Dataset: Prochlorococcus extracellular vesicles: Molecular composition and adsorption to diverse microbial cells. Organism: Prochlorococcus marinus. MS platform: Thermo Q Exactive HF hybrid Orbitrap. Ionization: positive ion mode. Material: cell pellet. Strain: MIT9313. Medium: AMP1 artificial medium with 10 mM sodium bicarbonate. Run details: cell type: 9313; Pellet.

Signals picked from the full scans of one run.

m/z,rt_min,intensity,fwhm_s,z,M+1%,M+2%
158.027,0.04,2.1e7,6,1,6,5
91.055,0.04,4.7e6,6,1,8,-
95.050,0.04,3.2e6,5,-,-,-
81.070,0.04,2.5e6,6,-,-,-
212.074,0.04,2.4e6,6,-,-,-
107.049,0.04,2.2e6,5,-,-,-
97.029,0.04,2.1e6,5,-,-,-
135.117,0.04,2.0e6,5,1,12,-
97.065,0.04,1.9e6,6,-,-,-
107.086,0.04,1.9e6,6,-,-,-
163.097,0.04,1.9e6,4,-,-,-
95.086,0.04,1.8e6,6,-,-,-
137.132,0.04,1.8e6,5,1,10,-
121.065,0.04,1.6e6,6,-,-,-
109.102,0.04,1.4e6,6,1,9,-
121.101,0.04,1.3e6,5,1,10,-
111.081,0.04,1.3e6,6,-,-,-
153.127,0.04,1.3e6,6,1,13,-
139.112,0.04,1.3e6,6,1,11,-
111.044,0.04,1.2e6,6,-,-,-
135.080,0.04,1.1e6,6,-,-,-
93.070,0.04,1.1e6,6,-,-,-
117.091,0.04,8.0e5,5,-,-,-
99.081,0.05,3.2e6,6,-,-,-
113.060,0.05,2.0e6,6,-,-,-
105.070,0.05,1.1e6,6,1,10,-
123.117,0.05,1.0e6,6,1,12,-
127.075,0.05,1.0e6,8,-,-,-
83.086,0.05,8.8e5,6,-,-,-
113.096,0.05,8.6e5,6,-,-,-
519.139,0.07,5.4e6,3,1,47,29
224.050,0.07,4.9e6,3,-,-,-
226.046,0.07,2.3e6,4,-,-,-
445.120,0.07,2.0e6,4,1,41,25
171.149,0.07,2.0e6,4,-,-,-
119.086,0.07,1.8e6,6,1,10,-
536.166,0.07,1.5e6,9,1,43,-
593.158,0.07,1.1e6,3,-,-,-
163.112,0.07,7.9e5,4,-,-,-
231.116,0.08,3.8e6,9,-,-,-
123.079,0.08,2.5e6,4,-,-,-
179.093,0.08,2.1e6,3,-,-,-
85.040,0.08,1.9e6,4,-,-,-
219.174,0.08,1.1e6,3,1,12,-
124.087,0.10,1.1e7,4,1,6,1
98.072,0.10,1.0e7,3,-,-,-
85.077,0.10,3.0e6,4,-,-,-
99.056,0.10,2.3e6,11,-,-,-
118.065,0.10,2.0e6,4,-,-,-
84.056,0.10,1.9e6,4,-,-,-
103.087,0.10,1.5e6,4,-,-,-
128.954,0.12,7.3e7,3,-,-,-
234.918,0.12,1.3e7,3,-,-,-
168.946,0.12,7.8e6,3,-,-,-
87.092,0.12,6.7e6,5,-,-,-
111.092,0.12,6.5e6,3,-,-,-
97.077,0.12,4.8e6,5,1,5,-
101.071,0.12,3.5e6,4,1,4,-
90.092,0.12,2.7e6,5,-,-,-
123.056,0.12,2.1e6,4,-,-,-
113.108,0.12,1.8e6,3,-,-,-
122.072,0.12,1.6e6,62,1,8,-
100.076,0.12,1.5e6,9,-,-,-
113.071,0.12,1.5e6,7,-,-,-
125.071,0.12,1.4e6,6,-,-,-
140.082,0.12,1.3e6,17,1,5,8
127.087,0.12,1.2e6,12,-,-,-
184.889,0.12,9.9e5,3,-,-,-
87.056,0.12,8.8e5,5,-,-,-
224.881,0.12,8.8e5,3,-,-,-
111.056,0.12,8.6e5,10,-,-,-
99.092,0.12,8.3e5,4,-,-,-
125.082,0.12,8.3e5,40,-,-,-
126.103,0.13,3.8e6,4,1,6,6
136.062,0.13,1.7e6,38,-,-,-
114.103,0.13,1.1e6,4,-,-,-
107.967,0.13,1.0e6,3,-,-,-
102.128,0.45,1.2e6,148,-,-,-
265.004,1.71,1.2e6,107,-,-,-
312.041,1.71,9.7e5,15,-,-,-
212.095,1.73,1.1e7,447,-,-,-
810.540,1.73,3.6e6,7,1,46,-
250.988,1.73,3.2e6,108,-,-,-
782.508,1.74,8.8e6,6,1,44,-
205.079,1.74,4.2e6,5,1,12,5
784.524,1.74,4.0e6,6,1,39,12
808.524,1.74,1.2e6,6,1,44,-
647.459,1.87,2.3e6,6,1,46,11
869.558,1.88,1.3e6,7,1,58,19
416.228,1.88,9.6e5,6,1,21,-
133.076,1.90,2.1e6,7,1,8,-
316.212,2.03,1.2e7,6,1,17,2
243.183,2.03,1.1e6,7,2,30,-
210.087,2.06,2.2e6,6,1,10,-
207.159,2.13,1.7e6,6,1,11,-
229.141,2.13,1.2e6,7,1,7,-
346.223,2.14,2.8e6,7,1,18,3
171.149,2.22,8.1e5,11,1,10,-
205.079,2.25,6.5e7,8,1,12,5
164.040,2.25,3.9e6,8,1,9,4
348.210,2.25,1.1e6,9,1,19,-
216.196,2.27,2.8e7,8,1,13,1
476.307,2.33,1.2e6,7,1,22,-
432.280,2.37,3.0e6,7,1,20,3
388.254,2.40,4.6e6,7,1,17,3
334.158,2.42,8.9e5,7,1,21,-
272.186,2.42,8.8e5,9,1,15,-
253.165,2.42,8.0e5,7,1,11,-
179.064,2.43,1.6e7,9,1,9,5
248.222,2.43,1.3e6,7,1,14,-
344.228,2.45,8.1e6,6,1,16,2
349.183,2.45,1.6e6,6,1,17,-
327.201,2.45,1.6e6,6,1,14,-
242.284,2.46,1.7e6,148,1,16,-
192.159,2.48,1.0e7,6,1,9,-
300.202,2.48,8.3e6,6,1,13,-
283.175,2.48,5.0e6,6,1,13,2
209.138,2.48,9.9e5,6,1,10,-
305.157,2.50,4.1e6,7,1,13,-
302.196,2.51,2.1e7,8,1,17,2
239.149,2.54,1.9e7,6,1,11,1
221.074,2.54,7.9e6,8,1,10,5
261.131,2.54,7.7e6,7,1,10,1
209.074,2.54,7.6e6,6,1,11,4
256.175,2.54,7.3e6,5,1,10,4
277.105,2.54,7.9e5,7,-,-,-
246.206,2.58,2.4e7,9,1,14,1
114.092,2.58,2.9e6,7,1,7,-
213.033,2.59,4.2e6,5,1,8,5
195.123,2.61,5.7e7,4,1,9,1
217.105,2.61,2.1e7,4,1,9,-
212.149,2.61,6.6e6,4,1,8,-
321.131,2.61,1.9e6,6,1,17,-
233.078,2.61,1.7e6,4,-,-,-
130.086,2.61,1.7e6,7,-,-,-
177.112,2.61,1.1e6,5,-,-,-
515.126,2.61,8.2e5,3,-,-,-
133.076,2.62,5.5e8,6,1,9,-
202.180,2.62,4.8e8,5,1,12,1
165.048,2.62,3.2e7,12,1,8,5
327.073,2.62,2.1e7,10,1,15,9
102.092,2.62,5.4e6,6,1,4,-
134.073,2.62,4.1e6,5,1,13,-
118.053,2.62,1.7e6,6,-,-,-
391.011,2.62,1.6e6,16,1,20,51
244.263,2.62,1.1e6,7,1,19,-
118.065,2.62,1.1e6,6,-,-,-
402.212,2.62,9.4e5,3,-,-,-
132.102,2.64,1.2e7,5,1,7,-
151.097,2.64,6.8e6,11,1,6,-
267.996,2.64,8.6e5,16,1,8,-
168.123,2.65,2.1e6,11,-,-,-
130.086,2.68,8.2e5,16,-,-,-
171.113,2.70,6.3e6,443,-,-,-
234.077,2.70,2.5e6,59,1,8,5
181.043,2.71,3.1e6,21,1,9,-
142.111,2.71,1.2e6,307,-,-,-
182.140,2.73,1.2e6,41,-,-,-
141.113,2.79,7.6e7,307,1,6,-
83.061,2.79,7.5e6,170,1,5,-
173.078,2.79,3.5e6,17,1,6,-
158.154,2.79,2.8e6,34,-,-,-
178.123,2.79,2.1e6,456,-,-,-
149.071,2.79,1.7e6,10,1,7,-
222.069,2.79,1.0e6,9,-,-,-
180.059,2.79,1.0e6,18,-,-,-
388.018,2.79,9.6e5,13,1,8,-
525.048,2.79,8.9e5,14,1,19,-
200.165,2.79,8.6e5,32,1,14,-
148.087,2.79,8.5e5,10,1,7,-
225.207,2.79,8.2e5,229,-,-,-
312.041,2.86,8.4e5,297,-,-,-
298.097,3.21,3.2e6,35,-,-,-
123.055,3.29,1.8e6,15,1,6,3
136.062,3.30,9.4e5,50,1,6,-
171.149,3.52,1.8e6,42,1,10,-
222.099,4.26,2.7e6,17,1,9,-
244.081,4.26,1.0e6,18,1,9,-
244.264,4.28,8.1e5,63,1,17,-
150.112,4.29,2.1e6,8,1,7,-
128.954,4.47,3.2e6,147,-,-,-
88.076,4.56,1.5e6,31,1,4,-
144.927,4.66,8.1e5,138,-,-,-
276.108,4.77,2.2e6,33,-,-,-
265.004,5.16,1.3e6,250,-,-,-
137.059,5.42,8.5e5,17,-,-,-
136.062,5.44,4.7e7,17,1,5,-
202.180,5.64,1.7e6,25,1,12,-
139.098,5.96,8.1e5,28,1,7,-
196.083,5.98,1.3e7,20,1,7,-
218.065,5.98,9.9e5,21,1,8,-
144.982,6.30,1.0e6,450,-,-,-
185.165,6.30,1.0e6,29,-,-,-
166.086,6.36,1.3e6,27,-,-,-
168.088,6.39,1.6e6,22,1,7,-
120.081,6.41,1.0e6,28,1,9,-
118.123,6.74,3.0e7,14,1,7,-
100.113,6.74,2.4e6,19,1,7,-
161.092,7.01,1.1e6,26,1,7,-
112.051,7.10,2.5e6,29,1,5,-
148.097,7.42,1.6e7,20,1,7,-
102.092,7.42,1.0e6,19,1,6,-
102.055,7.42,9.1e5,19,1,5,-
202.180,7.45,2.2e6,4,1,10,-
104.071,7.47,2.4e6,322,-,-,-
186.039,7.48,3.0e6,16,1,7,-
99.056,7.48,8.1e5,280,-,-,-
141.113,7.50,8.0e7,127,1,7,-
132.102,7.50,7.0e6,272,1,6,-
194.118,7.50,2.6e6,143,-,-,-
110.072,7.50,1.9e6,85,1,5,-
124.087,7.50,1.6e6,65,-,-,-
95.061,7.50,1.5e6,450,-,-,-
142.111,7.50,1.2e6,127,-,-,-
136.087,7.50,7.8e5,86,-,-,-
164.057,7.51,9.9e6,17,-,-,-
182.067,7.56,7.0e6,8,1,7,-
222.112,7.56,3.2e6,445,1,14,-
112.087,7.58,5.9e6,128,1,5,-
85.077,7.58,2.4e6,14,-,-,-
101.071,7.58,2.1e6,14,-,-,-
119.082,7.58,2.0e6,5,-,-,-
103.087,7.58,1.9e6,4,-,-,-
130.123,7.58,1.3e6,37,-,-,-
213.099,7.58,8.2e5,445,-,-,-
111.092,7.59,9.4e5,40,-,-,-
156.042,7.68,4.3e6,11,1,4,-
83.061,7.68,3.9e6,14,-,-,-
118.418,7.68,2.2e6,5,-,-,-
190.155,7.68,2.1e6,9,-,-,-
117.967,7.68,7.9e5,10,-,-,-
140.068,7.73,1.6e7,27,-,-,-
258.151,7.73,4.4e6,24,-,-,-
118.153,7.73,9.4e5,7,-,-,-
176.139,7.75,3.5e6,30,-,-,-
117.756,7.75,2.4e6,8,-,-,-
258.192,7.82,2.6e6,26,-,-,-
118.418,7.82,2.1e6,5,-,-,-
352.244,7.84,7.1e6,14,1,17,-
199.093,7.84,3.6e6,20,-,-,-
236.162,7.84,1.7e6,16,-,-,-
119.083,7.85,9.4e6,25,-,-,-
469.323,7.87,2.3e6,12,1,26,-
246.150,7.87,1.5e6,11,-,-,-
374.226,7.87,1.4e6,17,-,-,-
329.174,7.87,1.4e6,20,-,-,-
118.086,7.88,2.7e9,25,1,5,-
235.165,7.88,2.7e8,16,1,11,1
118.418,7.88,2.4e6,7,-,-,-
392.224,7.88,9.0e5,16,-,-,-
491.305,7.91,8.2e6,16,1,23,3
564.426,7.91,1.1e6,25,-,-,-
275.145,7.93,1.5e6,16,1,13,-
85.077,7.94,9.7e5,5,-,-,-
257.147,7.96,4.2e7,23,-,-,-
273.121,7.96,3.2e6,22,1,7,7
190.155,7.96,1.8e6,10,-,-,-
288.192,7.99,1.4e6,27,-,-,-
118.153,8.02,8.3e5,9,-,-,-
141.113,8.14,7.7e7,66,1,7,-
182.140,8.16,1.1e6,31,-,-,-
85.077,8.17,9.5e5,17,1,5,-
83.061,8.19,4.4e6,795,-,-,-
142.111,8.19,1.2e6,62,1,8,-
95.061,8.19,9.1e5,34,-,-,-
234.077,8.22,1.1e6,38,-,-,-
101.071,8.22,9.0e5,18,-,-,-
123.041,8.25,4.4e6,48,1,12,14
139.018,8.25,8.8e5,42,-,-,-
124.087,8.28,1.0e6,51,1,7,-
171.113,8.30,6.0e6,74,1,9,-
205.097,8.30,8.9e5,19,-,-,-
164.067,8.31,1.1e7,49,1,10,14
98.072,8.31,4.0e6,80,-,-,-
112.087,8.31,3.9e6,55,1,6,-
104.071,8.31,2.7e6,49,-,-,-
97.077,8.31,2.1e6,56,1,7,-
188.071,8.33,8.9e5,20,-,-,-
268.104,8.34,1.7e6,13,1,11,-
222.112,8.42,4.0e6,88,1,14,-
85.077,8.42,9.2e5,46,-,-,-
101.071,8.42,8.7e5,44,-,-,-
112.051,8.47,9.0e5,16,-,-,-
182.067,8.50,8.1e6,13,1,6,-
158.154,8.56,5.1e6,22,1,9,-
130.123,8.56,1.0e6,49,1,10,-
152.057,8.61,1.0e6,11,1,6,-
242.284,8.75,1.3e6,101,1,19,-
213.099,8.86,1.7e6,96,-,-,-
188.054,8.91,9.4e6,11,1,6,-
229.081,8.91,9.9e5,12,-,-,-
108.058,8.91,9.0e5,4,-,-,-
353.119,8.94,1.9e6,7,1,11,-
214.090,8.94,1.6e6,133,-,-,-
121.051,8.94,1.4e6,14,1,7,-
198.062,8.94,1.0e6,15,1,7,-
166.072,8.95,4.2e8,13,1,6,-
167.070,8.95,7.5e6,14,1,6,-
389.083,8.95,3.5e6,11,1,24,47
265.045,8.95,2.3e6,14,1,17,43
331.137,8.95,2.2e6,10,1,13,-
165.065,8.95,1.8e6,14,-,-,-
259.590,8.95,1.6e6,8,2,28,-
124.051,8.95,1.1e6,13,1,4,-
138.077,8.95,9.9e5,14,1,4,-
306.178,8.95,9.7e5,13,1,15,-
148.062,8.95,8.0e5,13,-,-,-
96.056,8.98,9.1e5,12,-,-,-
164.057,9.04,1.7e6,17,-,-,-
202.180,9.06,3.9e6,4,-,-,-
133.076,9.06,2.9e6,4,-,-,-
87.092,9.06,1.0e6,4,-,-,-
479.187,9.07,7.9e5,9,-,-,-
212.095,9.27,2.2e7,140,-,-,-
85.077,9.29,8.9e5,40,-,-,-
178.123,9.35,4.5e6,20,1,12,-
198.124,9.37,1.0e7,14,1,10,1
154.134,9.37,2.7e6,13,1,8,-
116.071,9.45,9.8e6,14,1,6,-
154.072,9.58,1.3e7,11,1,5,-
194.118,9.60,2.9e6,98,1,11,-
104.071,9.71,2.7e6,18,1,5,-
182.081,9.77,3.2e6,9,1,10,-
136.076,9.77,8.9e5,9,-,-,-
713.067,9.80,1.8e7,48,-,-,-
711.070,9.80,1.6e7,49,-,-,-
715.064,9.80,1.5e7,49,1,8,59
719.058,9.80,3.6e6,48,1,6,32
444.057,9.80,2.5e6,42,-,-,-
707.076,9.80,1.9e6,48,1,8,-
553.059,9.80,9.2e5,32,-,-,-
709.073,9.82,7.9e6,49,1,8,-
340.047,9.82,3.5e6,48,-,-,-
499.057,9.82,2.0e6,39,-,-,-
501.054,9.82,1.4e6,42,-,-,-
177.044,9.82,1.4e6,47,-,-,-
338.050,9.83,4.2e6,50,-,-,-
336.053,9.83,2.2e6,49,-,-,-
448.051,9.83,1.9e6,41,-,-,-
497.060,9.83,1.5e6,39,-,-,-
285.047,9.83,1.2e6,45,-,-,-
391.053,9.83,1.2e6,48,-,-,-
552.060,9.83,1.0e6,33,-,-,-
446.054,9.85,2.9e6,42,-,-,-
393.050,9.85,1.2e6,43,-,-,-
554.057,9.85,8.5e5,32,-,-,-
714.065,9.90,1.7e6,42,-,-,-
712.068,9.90,1.5e6,42,-,-,-
342.044,9.90,1.5e6,49,-,-,-
179.041,9.90,1.4e6,48,-,-,-
442.060,9.90,1.0e6,42,-,-,-
147.076,9.93,6.3e6,7,1,6,-
194.010,9.93,3.6e6,60,1,11,81
198.011,9.94,1.7e6,64,1,7,35
101.071,9.94,1.2e6,15,1,5,-
182.033,9.99,6.3e6,21,1,2,45
112.087,10.00,2.1e6,242,-,-,-
250.988,10.02,2.5e6,87,1,2,-
256.081,10.10,2.1e6,12,1,11,-
190.107,10.11,8.1e5,39,1,9,-
171.113,10.13,5.5e6,68,-,-,-
657.235,10.15,2.9e7,15,1,29,7
495.182,10.15,2.5e7,14,1,22,5
679.217,10.15,1.2e7,14,1,27,6
674.262,10.15,8.2e6,14,1,29,8
718.288,10.15,1.2e6,13,1,29,9
477.172,10.15,1.0e6,20,1,22,-
695.190,10.15,9.5e5,13,1,29,15
147.100,10.15,8.4e5,22,-,-,-
165.071,10.15,7.9e5,53,-,-,-
149.109,10.16,1.2e6,23,1,8,-
104.071,10.18,5.1e6,48,1,5,-
165.132,10.21,2.6e6,23,1,10,-
85.077,10.21,1.1e6,71,-,-,-
118.087,10.23,2.7e7,80,1,5,-
148.106,10.23,1.2e7,23,-,-,-
108.058,10.23,9.0e5,4,-,-,-
183.075,10.37,9.2e5,11,1,5,-
154.072,10.37,8.7e5,12,1,6,-
148.097,10.38,8.6e5,11,-,-,-
316.160,10.43,2.6e6,11,1,11,-
255.107,10.43,1.4e6,10,1,10,-
277.089,10.45,1.5e7,11,1,10,2
272.134,10.45,2.8e6,11,1,10,2
293.063,10.45,1.1e6,11,1,10,8
318.103,10.45,8.6e5,9,1,20,13
244.085,10.52,6.4e6,8,1,7,4
230.096,10.59,1.1e6,9,1,11,4
97.077,10.60,1.4e6,44,-,-,-
103.087,10.63,1.0e6,9,-,-,-
182.067,10.65,1.4e7,12,1,6,-
234.077,10.65,9.1e5,46,-,-,-
120.066,10.68,4.9e6,8,1,5,-
97.077,10.79,1.4e6,202,-,-,-
199.041,10.91,1.4e6,79,-,-,-
239.021,10.91,8.0e5,20,-,-,-
181.031,10.96,2.6e6,74,-,-,-
194.078,11.10,1.7e6,9,-,-,-
90.056,11.12,7.8e6,9,1,4,-
235.104,11.12,1.3e6,10,1,12,13
